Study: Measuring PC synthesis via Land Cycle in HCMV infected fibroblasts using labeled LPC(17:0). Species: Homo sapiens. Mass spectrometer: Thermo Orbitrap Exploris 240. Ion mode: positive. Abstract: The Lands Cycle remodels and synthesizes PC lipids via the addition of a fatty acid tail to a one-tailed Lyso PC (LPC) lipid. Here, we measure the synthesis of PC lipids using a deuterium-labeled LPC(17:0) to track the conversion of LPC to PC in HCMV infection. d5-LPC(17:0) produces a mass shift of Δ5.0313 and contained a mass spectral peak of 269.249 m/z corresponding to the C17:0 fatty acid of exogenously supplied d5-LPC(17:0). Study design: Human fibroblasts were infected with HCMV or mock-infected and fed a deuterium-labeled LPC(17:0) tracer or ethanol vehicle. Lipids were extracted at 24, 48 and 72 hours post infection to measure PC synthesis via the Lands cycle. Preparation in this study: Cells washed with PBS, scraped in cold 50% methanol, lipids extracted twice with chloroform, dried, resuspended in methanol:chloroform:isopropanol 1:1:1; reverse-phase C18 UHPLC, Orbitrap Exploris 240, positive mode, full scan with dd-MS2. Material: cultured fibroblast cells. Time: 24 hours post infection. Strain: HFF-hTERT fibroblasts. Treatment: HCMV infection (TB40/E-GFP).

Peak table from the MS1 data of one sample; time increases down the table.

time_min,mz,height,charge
20.76,986.9096,1.4e5,1
20.76,750.5589,9.8e4,-
20.77,536.4002,9.5e4,-
20.90,526.3163,1.8e5,-
20.90,488.3007,1.1e5,-
20.92,656.5825,3.4e5,-
21.19,620.4941,9.7e4,-
21.23,755.6955,1.5e5,-
21.23,554.3477,7.4e4,1
21.38,358.3681,1.0e5,-
21.43,493.4082,8.2e5,1
21.43,629.5546,2.1e5,-
21.43,550.3525,1.8e5,-
21.43,469.2197,1.8e5,-
21.43,685.6166,1.0e5,-
21.43,335.2793,6.5e4,-
21.64,441.2975,8.3e4,-
21.65,478.3891,5.9e5,-
21.65,450.3578,2.4e5,-
21.65,520.4359,2.3e5,-
21.73,474.0711,1.0e5,-
21.74,616.4632,1.2e5,-
21.74,601.5232,1.1e5,-
21.75,712.6451,1.7e5,-
21.75,660.4892,9.9e4,-
21.75,488.3371,8.8e4,-
21.75,704.5156,6.7e4,-
21.77,513.8426,8.5e4,-
21.83,295.9566,1.4e5,-
21.84,310.0086,7.9e4,-
21.85,520.3332,8.3e4,-
21.86,446.2901,8.2e4,-
21.87,564.3590,9.6e4,-
21.88,445.2334,1.8e5,-
21.88,608.3855,6.6e4,-
21.89,760.5854,3.8e5,-
21.89,594.1608,2.4e5,-
21.91,497.3819,8.5e4,1
21.92,692.8352,1.1e5,-
21.92,608.8772,1.0e5,-
21.93,488.8727,7.2e4,-
21.93,579.4024,6.6e4,-
21.95,760.5858,2.8e5,-
21.95,498.9014,2.5e5,-
21.95,363.1568,1.1e5,-
21.95,435.3218,9.2e4,-
21.95,760.8225,8.9e4,-
21.95,540.8895,8.4e4,-
21.95,420.8851,8.1e4,-
21.95,306.2769,8.0e4,-
21.96,430.9139,4.3e5,1
21.96,702.8639,2.6e5,1
21.96,566.8889,2.2e5,1
21.96,770.8514,1.8e5,1
21.96,634.8764,1.8e5,1
21.96,362.9264,1.4e5,-
21.96,472.9020,7.0e4,-
21.98,838.8388,1.4e5,1
21.98,624.8479,7.5e4,-
21.99,278.2454,1.1e5,1
22.00,226.9515,3.6e5,-
22.03,379.1308,7.6e4,-
22.20,760.5861,1.3e5,-
22.20,513.8428,7.9e4,-
22.39,772.5861,1.2e5,-
22.52,765.6168,4.8e5,1
22.52,774.6013,4.7e5,1
22.52,786.6013,4.5e5,1
22.52,779.6325,4.1e5,1
22.52,746.5701,4.0e5,1
22.52,732.5543,3.9e5,1
22.52,788.6167,2.9e5,1
22.52,758.5701,2.9e5,1
22.52,772.5855,2.2e5,1
22.52,703.5753,2.1e5,1
22.52,751.6013,1.7e5,1
22.52,734.5700,1.5e5,1
22.52,594.1606,1.1e5,-
22.52,369.3000,1.1e5,-
22.52,744.5544,1.0e5,1
22.52,718.5380,1.0e5,1
22.52,777.6168,9.0e4,1
22.52,813.6846,8.9e4,1
22.52,801.6172,8.9e4,-
22.52,782.5698,7.5e4,1
22.52,663.4542,7.4e4,1
22.52,730.5386,7.4e4,1
22.52,706.5391,7.2e4,1
22.52,784.5857,7.1e4,1
22.59,594.1610,6.6e4,-
23.48,282.9050,8.6e4,-
23.60,350.8925,8.1e4,-
23.60,214.9176,7.3e4,-
25.24,371.1013,1.6e5,-
26.51,274.2740,1.1e5,1
26.52,436.2694,2.6e5,-
26.52,485.2728,6.9e4,-
26.54,221.1172,8.3e4,-
26.55,484.2690,2.2e5,-
26.62,358.2013,4.3e5,1
